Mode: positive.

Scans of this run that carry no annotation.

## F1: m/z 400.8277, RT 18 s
DOMINANT | 80.948 162.050 169.986
INTERMEDIATE | 82.945 96.922 98.919 104.992 135.003 149.019 162.014 164.030 164.919 191.040 206.894 216.923 226.045 285.902 342.065

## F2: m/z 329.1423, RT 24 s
DOMINANT | 149.019 176.066
INTERMEDIATE | 82.945 135.004 182.994 201.004 242.949
MINOR | 147.003 287.042 329.143

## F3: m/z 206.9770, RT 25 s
DOMINANT | 84.960 100.991 149.019 161.012 179.023
INTERMEDIATE | 56.965 62.982 80.948 102.970 119.002 120.981 143.001 145.023 189.007 197.033
MINOR | 103.013 147.005

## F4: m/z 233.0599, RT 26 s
DOMINANT | 123.023 147.023 165.034 176.066 191.049
INTERMEDIATE | 56.965 84.960 97.008 98.975 116.986 134.997 164.921 164.992 183.044 200.103 233.060
MINOR | 86.060 132.987

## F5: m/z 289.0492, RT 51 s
DOMINANT | 261.055 279.065
INTERMEDIATE | 84.960 192.033 215.050 217.065 235.075 237.908 243.044
MINOR | 56.965 174.023 233.060

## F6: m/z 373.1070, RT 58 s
DOMINANT | 261.055 279.065
INTERMEDIATE | 175.035 182.880 192.033 203.791 217.065 220.906 235.077 283.818 330.327
MINOR | 107.120

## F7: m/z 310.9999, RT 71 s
DOMINANT | 224.023 287.985 288.927 305.995
INTERMEDIATE | 62.061 113.005 165.089 175.035 177.844 178.018 180.033 191.143 194.117 196.029 197.978 206.013 242.034 293.992

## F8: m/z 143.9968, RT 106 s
DOMINANT | 84.960
INTERMEDIATE | 99.044 102.970 120.981 122.019
MINOR | 56.965 71.049 85.028 120.024

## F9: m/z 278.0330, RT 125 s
DOMINANT | 204.044 206.049 213.922 250.039 268.048
INTERMEDIATE | 80.948 156.011 167.039 201.924 212.066 212.945 224.059 231.933
MINOR | 55.935 56.965 84.960 94.988 119.884

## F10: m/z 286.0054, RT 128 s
DOMINANT | 199.028 262.990 280.999
INTERMEDIATE | 112.901 181.017 213.266 217.039
MINOR | 70.036 158.068 183.032 261.259

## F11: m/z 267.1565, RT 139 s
DOMINANT | 267.156
INTERMEDIATE | 57.034 80.908

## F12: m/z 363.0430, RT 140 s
DOMINANT | 335.048 353.059 363.044
INTERMEDIATE | 84.960 180.044 198.055 208.039 226.050 317.034 344.054 354.062
MINOR | 289.098

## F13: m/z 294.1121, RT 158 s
DOMINANT | 204.091 230.070 248.081
INTERMEDIATE | 186.080 222.102 229.038
MINOR | 278.292

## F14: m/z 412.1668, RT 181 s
DOMINANT | 192.057 325.098
INTERMEDIATE | 191.049 240.136 309.102 326.101 338.130 353.153 412.166

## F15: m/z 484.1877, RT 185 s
DOMINANT | 191.049 397.120
INTERMEDIATE | 192.056 261.067 277.062 312.157 381.124 398.123 484.187
MINOR | 105.103 134.999 202.109 231.055 259.050 329.145

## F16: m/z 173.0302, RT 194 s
DOMINANT | 122.019 150.014
INTERMEDIATE | 99.003 130.966 132.004 148.977
MINOR | 109.101 125.961 130.039 149.941

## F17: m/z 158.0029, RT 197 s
DOMINANT | 97.008 125.003
INTERMEDIATE | 55.935 56.965 78.997 106.992 125.961 128.951 135.945 146.961 153.956
MINOR | 72.937 88.969 90.948 107.950 112.112 114.972

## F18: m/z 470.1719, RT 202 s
DOMINANT | 383.104
INTERMEDIATE | 134.999 191.049 192.057 298.141 367.109 384.107 396.137 470.174
MINOR | 411.156

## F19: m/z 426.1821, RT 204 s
DOMINANT | 192.057 339.114
INTERMEDIATE | 191.049 232.928 323.118 340.118 352.146 367.166 426.183
MINOR | 113.060 250.939 254.153

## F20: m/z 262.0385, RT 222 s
DOMINANT | 211.028 229.038
INTERMEDIATE | 56.965 90.977 119.049 193.017 217.046 240.061
MINOR | 84.960 212.031 215.021 239.023

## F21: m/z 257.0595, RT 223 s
DOMINANT | 211.028 229.038
INTERMEDIATE | 56.965 140.068 193.017 234.044
MINOR | 212.031

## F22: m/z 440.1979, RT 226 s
DOMINANT | 192.057 353.130
INTERMEDIATE | 191.049 268.167 337.134 354.133 366.161 381.183 440.198
MINOR | 396.209

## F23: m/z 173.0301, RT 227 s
DOMINANT | 122.019 150.014
INTERMEDIATE | 99.003 130.039 132.004 148.977
MINOR | 125.961 130.966

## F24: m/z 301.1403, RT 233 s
DOMINANT | 243.100 301.142
INTERMEDIATE | 58.066 83.962 232.927 236.921
MINOR | 66.018

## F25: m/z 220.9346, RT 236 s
DOMINANT | 90.977
INTERMEDIATE | 174.985 198.001
MINOR | 84.081 119.086 161.133 175.028

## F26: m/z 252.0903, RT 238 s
DOMINANT | 203.095 229.075 247.085
INTERMEDIATE | 221.106
MINOR | 56.965 124.952 185.085 201.080 211.063 247.111

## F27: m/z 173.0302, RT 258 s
DOMINANT | 122.019 150.014
INTERMEDIATE | 99.003 130.039 132.004 148.977
MINOR | 72.081 130.966

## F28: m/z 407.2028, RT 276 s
DOMINANT | 407.204
INTERMEDIATE | 132.077 221.117
MINOR | 90.055 90.977 193.121 195.246 351.143 352.187

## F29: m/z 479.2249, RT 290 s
DOMINANT | 423.163 479.225
MINOR | 108.046 363.141 424.167 438.350

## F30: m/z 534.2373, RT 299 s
DOMINANT | 86.096 287.008 534.239
INTERMEDIATE | 184.073 232.227 262.923 305.062 319.062 428.511 464.073 475.162

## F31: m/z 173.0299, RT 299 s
DOMINANT | 122.019 150.014
INTERMEDIATE | 99.003 132.003 148.977
MINOR | 86.097 130.039 130.967

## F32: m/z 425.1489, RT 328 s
DOMINANT | 90.977 425.148
INTERMEDIATE | 220.934 288.921
MINOR | 82.957 132.851 252.798 318.795

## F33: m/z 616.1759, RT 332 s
DOMINANT | 557.162 616.177
INTERMEDIATE | 498.149
MINOR | 59.050 68.079 90.977 100.857 189.791 212.058 219.777 381.043 558.170

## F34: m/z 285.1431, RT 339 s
DOMINANT | 62.982 285.143
INTERMEDIATE | 88.997 104.992 119.049 132.987

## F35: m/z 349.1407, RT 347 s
DOMINANT | 349.140
INTERMEDIATE | 65.927 82.945 113.059 245.301 247.139 309.174

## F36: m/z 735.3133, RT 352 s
DOMINANT | 379.151
INTERMEDIATE | 184.073 380.155

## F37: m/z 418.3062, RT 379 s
DOMINANT | 132.077
INTERMEDIATE | 90.055 418.306
MINOR | 114.066

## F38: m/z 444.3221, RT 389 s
DOMINANT | 132.077
INTERMEDIATE | 90.055 444.322
MINOR | 114.067

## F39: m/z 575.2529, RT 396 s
DOMINANT | 367.195 381.210 409.205
INTERMEDIATE | 56.965 84.960 382.215 393.209 410.208 439.216
MINOR | 363.200 409.149

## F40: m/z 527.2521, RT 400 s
DOMINANT | 333.210 351.221 361.205 379.216
INTERMEDIATE | 84.960 319.195 334.213 337.204 345.210 352.223 362.209 363.220 380.219 391.216 393.232
MINOR | 98.975 104.107 162.991

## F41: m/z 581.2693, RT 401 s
DOMINANT | 104.992 140.068 415.223
INTERMEDIATE | 90.977 104.107 116.993 135.002 303.685 319.964 334.166 373.213 387.225 416.223 445.236 446.447 513.280
MINOR | 74.097 473.091

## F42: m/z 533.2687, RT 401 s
DOMINANT | 104.992
INTERMEDIATE | 104.107 116.992 135.003 325.211 339.227 367.222 465.283

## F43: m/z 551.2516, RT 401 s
DOMINANT | 343.195 357.210 385.206
INTERMEDIATE | 84.960 119.049 369.211 386.207
MINOR | 184.074 361.204 415.215

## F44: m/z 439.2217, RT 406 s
DOMINANT | 176.992 439.222

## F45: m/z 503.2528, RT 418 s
DOMINANT | 84.960 162.992 327.219 337.203 355.216 369.230 383.211
INTERMEDIATE | 98.975 104.107 116.986 144.981 184.074 309.211 313.206 328.224 345.230 373.227 397.227

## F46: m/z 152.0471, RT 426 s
DOMINANT | 88.004 97.010 152.047
INTERMEDIATE | 58.066 59.073 87.004 88.023 89.002 98.007 100.014 100.024 111.020 113.964 115.964 128.019 129.020 133.975 138.980

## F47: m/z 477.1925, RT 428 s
DOMINANT | 172.952 228.979 437.203 449.197
INTERMEDIATE | 154.942 184.074 190.963 210.968 246.988 256.972 393.172 450.200 467.205 477.192
MINOR | 63.984 90.977

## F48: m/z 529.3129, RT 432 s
DOMINANT | 529.314
INTERMEDIATE | 226.940 465.170 483.180
MINOR | 52.974 57.056 78.103 79.952 94.033 119.003 137.008 186.233 324.892 515.789

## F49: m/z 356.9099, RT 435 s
DOMINANT | 90.977 220.935
INTERMEDIATE | 184.073 264.268 288.920
MINOR | 310.897 338.342

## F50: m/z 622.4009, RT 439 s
DOMINANT | 184.073
INTERMEDIATE | 86.096 383.331

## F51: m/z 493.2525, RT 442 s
DOMINANT | 90.977 112.050 425.266
INTERMEDIATE | 220.935 288.921 413.324 426.271

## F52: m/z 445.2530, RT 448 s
DOMINANT | 90.977 377.266
INTERMEDIATE | 378.270
MINOR | 325.211

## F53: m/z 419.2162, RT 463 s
DOMINANT | 347.196 419.216
INTERMEDIATE | 86.096 163.015 251.048 307.108 339.220 348.197 361.183 363.173
MINOR | 57.070 95.085 359.165

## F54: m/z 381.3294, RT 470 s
DOMINANT | 381.329
INTERMEDIATE | 129.048 145.043 184.073
MINOR | 66.008 67.915 69.023 81.034 95.068 169.169 189.006

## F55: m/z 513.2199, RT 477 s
DOMINANT | 373.211 445.232
INTERMEDIATE | 374.214 446.235

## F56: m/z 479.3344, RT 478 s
DOMINANT | 479.334
INTERMEDIATE | 86.096 367.194
MINOR | 62.051 76.950 136.993 163.015 176.986

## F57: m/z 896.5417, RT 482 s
DOMINANT | 86.096 146.982 184.073
INTERMEDIATE | 91.082 181.233 216.049 390.962 424.221 558.728

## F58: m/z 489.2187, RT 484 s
DOMINANT | 349.211 421.232
INTERMEDIATE | 91.927 422.235
MINOR | 105.070 349.250 350.214

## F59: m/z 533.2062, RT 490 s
DOMINANT | 325.212 397.233 465.235
INTERMEDIATE | 398.234

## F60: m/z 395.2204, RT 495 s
DOMINANT | 116.972 158.995 173.011 174.990 177.006 189.006 313.166 331.178 349.189
INTERMEDIATE | 116.984 181.052 185.011 187.026 191.021 195.068 203.021 209.083 367.199

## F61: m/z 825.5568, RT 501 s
DOMINANT | 86.096 184.073
INTERMEDIATE | 125.000 146.982 162.956 185.077

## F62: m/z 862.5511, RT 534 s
DOMINANT | 184.073
INTERMEDIATE | 86.097 146.982
MINOR | 125.000 185.077

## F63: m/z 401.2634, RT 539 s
DOMINANT | 184.073 401.264
INTERMEDIATE | 70.104 126.104 233.239 235.952 253.026 264.270 329.243

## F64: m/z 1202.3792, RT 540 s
DOMINANT | 86.097 146.982 184.073
MINOR | 67.055 81.070 95.085 125.000

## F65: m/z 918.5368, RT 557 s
DOMINANT | 86.097 146.982
INTERMEDIATE | 50.999 95.085

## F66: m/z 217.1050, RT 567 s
DOMINANT | 80.948 217.105
INTERMEDIATE | 90.977 91.926
MINOR | 212.796
